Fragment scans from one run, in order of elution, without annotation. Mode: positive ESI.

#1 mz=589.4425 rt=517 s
mass	RelativeIntensity
87.043	19
115.111	100
117.090	96
145.120	10
173.155	14
175.132	72
227.198	21
228.207	11
233.172	21
291.216	13

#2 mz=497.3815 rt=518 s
mass	RelativeIntensity
98.982	10
116.996	5
117.090	8
160.076	42
161.083	7
177.103	20
357.074	5
494.559	13
495.562	8
497.382	100

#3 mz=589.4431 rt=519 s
mass	RelativeIntensity
87.040	7
99.080	10
115.111	40
116.113	7
117.091	100
173.155	59
175.134	33
233.176	31
291.218	11
310.310	11

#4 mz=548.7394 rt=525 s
mass	RelativeIntensity
117.091	100
146.114	30
175.131	67
176.138	18
199.171	70
227.200	53
233.175	21
291.221	17
311.295	56
546.370	29

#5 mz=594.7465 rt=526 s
mass	RelativeIntensity
86.061	47
117.054	100
117.092	99
175.135	31
215.155	22
227.205	25
233.175	43
283.268	23
310.314	73
311.295	46

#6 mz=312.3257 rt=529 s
mass	RelativeIntensity
95.087	4
131.085	6
149.059	4
166.093	5
227.104	5
227.176	5
310.090	8
310.213	5
310.309	3
312.329	100

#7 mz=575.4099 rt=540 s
mass	RelativeIntensity
81.030	31
99.081	22
117.090	100
146.111	23
175.132	52
186.124	23
233.172	28
244.168	23
291.213	18
573.366	19

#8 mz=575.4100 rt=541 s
mass	RelativeIntensity
99.077	23
115.072	18
117.091	100
175.133	71
186.126	46
215.146	22
233.174	26
291.215	22
572.430	16
575.410	27

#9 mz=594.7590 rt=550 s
mass	RelativeIntensity
117.090	100
146.115	16
175.134	73
176.135	21
186.123	33
233.178	32
244.167	17
273.184	16
291.222	27
310.317	29

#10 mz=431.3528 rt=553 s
mass	RelativeIntensity
98.983	72
151.074	16
165.055	18
165.091	20
167.070	45
193.087	11
207.101	12
267.170	9
429.372	33
431.354	100

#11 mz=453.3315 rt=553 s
mass	RelativeIntensity
86.063	7
121.099	8
187.033	41
205.045	20
339.234	8
389.323	8
450.407	13
451.381	11
451.417	9
453.336	100

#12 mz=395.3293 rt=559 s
mass	RelativeIntensity
163.150	10
208.130	9
228.144	9
232.062	12
255.216	9
309.249	9
376.329	9
393.210	14
393.355	9
395.330	100

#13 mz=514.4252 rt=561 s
mass	RelativeIntensity
210.976	2
241.269	2
339.275	2
469.315	2
496.416	3
497.405	3
511.408	3
512.421	2
512.504	10
514.428	100

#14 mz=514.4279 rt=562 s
mass	RelativeIntensity
98.984	4
128.068	5
131.086	4
236.235	4
262.261	6
299.293	4
494.487	4
512.420	6
512.499	5
514.425	100

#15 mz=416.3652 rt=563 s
mass	RelativeIntensity
123.081	7
150.068	10
151.075	94
152.080	13
177.089	12
191.107	19
206.148	6
414.300	5
414.373	46
416.364	100

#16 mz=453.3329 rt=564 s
mass	RelativeIntensity
97.064	10
137.132	7
173.131	6
187.038	100
200.105	7
411.366	11
412.366	9
450.391	6
451.408	7
453.334	83

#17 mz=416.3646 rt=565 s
mass	RelativeIntensity
123.080	4
150.067	19
151.075	82
152.081	10
163.111	2
177.093	6
191.107	20
192.112	3
205.122	5
416.366	100

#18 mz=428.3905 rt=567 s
mass	RelativeIntensity
135.116	7
163.113	10
165.091	30
175.110	4
177.089	8
191.101	5
233.158	4
385.344	9
426.380	10
428.389	100

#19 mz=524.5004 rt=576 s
mass	RelativeIntensity
133.090	10
250.253	100
251.256	15
264.271	43
282.277	14
451.403	10
506.497	90
507.504	29
508.490	18
522.602	20

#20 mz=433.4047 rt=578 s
mass	RelativeIntensity
98.983	100
116.993	13
239.185	2
430.376	3
431.380	6
433.404	22

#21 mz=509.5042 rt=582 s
mass	RelativeIntensity
226.217	17
242.252	9
253.262	18
254.248	66
271.272	17
282.281	97
283.281	18
299.300	9
310.309	14
509.508	100

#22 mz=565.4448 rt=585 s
mass	RelativeIntensity
280.260	16
281.297	19
282.279	46
283.283	20
284.295	43
310.311	40
546.526	27
562.328	27
563.371	20
565.447	100

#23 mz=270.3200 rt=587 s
mass	RelativeIntensity
86.101	58
210.199	56
225.135	58
230.139	73
255.103	100

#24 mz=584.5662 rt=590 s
mass	RelativeIntensity
266.294	12
268.264	17
280.300	27
298.308	35
548.535	16
564.536	36
566.550	55
567.557	28
582.544	32
584.563	100

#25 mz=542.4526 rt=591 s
mass	RelativeIntensity
135.113	10
161.958	6
187.148	8
265.271	7
268.298	7
312.291	8
521.520	16
524.432	6
540.533	37
542.455	100

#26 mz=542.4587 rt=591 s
mass	RelativeIntensity
254.289	14
256.267	12
264.272	24
265.270	18
268.300	15
283.283	11
521.514	32
522.526	10
540.535	52
542.455	100

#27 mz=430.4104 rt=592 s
mass	RelativeIntensity
79.049	8
145.101	8
149.137	8
150.099	8
175.149	13
228.232	8
289.288	8
428.232	8
428.304	11
430.406	100

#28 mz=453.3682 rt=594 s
mass	RelativeIntensity
83.047	4
97.065	9
109.066	13
133.100	4
235.882	3
317.303	3
395.370	4
413.377	100
414.382	26
415.379	7

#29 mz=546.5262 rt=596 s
mass	RelativeIntensity
253.279	10
264.271	100
265.271	18
268.259	7
282.277	21
283.283	13
529.514	9
543.384	9
543.454	17
546.520	52

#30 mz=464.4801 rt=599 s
mass	RelativeIntensity
127.143	6
203.000	6
299.056	5
338.238	7
346.279	7
421.360	10
424.455	5
447.474	9
462.417	6
464.482	100

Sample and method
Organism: Homo sapiens
MS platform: maXis impact HD
Preparation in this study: Fecal swabs extracted with 90% ethanol, sonicated, dried and resuspended. Reverse-phase UHPLC (Kinetex C18) with a Bruker maXis Impact HD qTOF, positive ESI, data-dependent MS/MS, 13 min gradient.
This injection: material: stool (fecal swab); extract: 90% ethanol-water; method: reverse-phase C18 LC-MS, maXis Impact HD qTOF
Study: American Gut Phase 1 - Metabolomics
Accession: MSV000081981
